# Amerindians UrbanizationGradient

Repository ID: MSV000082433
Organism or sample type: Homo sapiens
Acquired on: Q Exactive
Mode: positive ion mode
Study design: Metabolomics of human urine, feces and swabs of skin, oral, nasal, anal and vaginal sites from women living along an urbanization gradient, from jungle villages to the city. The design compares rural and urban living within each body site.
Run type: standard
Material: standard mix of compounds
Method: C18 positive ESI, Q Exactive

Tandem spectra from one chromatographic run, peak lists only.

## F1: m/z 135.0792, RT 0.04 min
strong (>30%): 93.0449 94.0528 135.0793
medium (5-30%): 84.0321
weak (<5%): 56.0375 83.0242 95.0606 107.0857

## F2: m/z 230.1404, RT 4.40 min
strong (>30%): 230.1404
medium (5-30%): 56.9654 57.0705 62.0605 71.0859 83.0861 88.9528 97.0653 109.1012 212.2382

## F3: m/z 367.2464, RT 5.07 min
strong (>30%): 367.2460
weak (<5%): 59.0497 83.0858 95.0857

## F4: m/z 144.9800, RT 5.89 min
strong (>30%): 121.9662
medium (5-30%): 62.9295 103.9556 144.9822

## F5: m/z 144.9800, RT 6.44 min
strong (>30%): 121.9662
medium (5-30%): 62.9295 103.9556 144.9822

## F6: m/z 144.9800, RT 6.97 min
strong (>30%): 121.9663
medium (5-30%): 62.9296 103.9557 144.9823

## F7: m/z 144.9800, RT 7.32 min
strong (>30%): 121.9663
medium (5-30%): 62.9295 103.9557 144.9823

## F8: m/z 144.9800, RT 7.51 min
strong (>30%): 121.9662
medium (5-30%): 62.9295 103.9556 144.9823
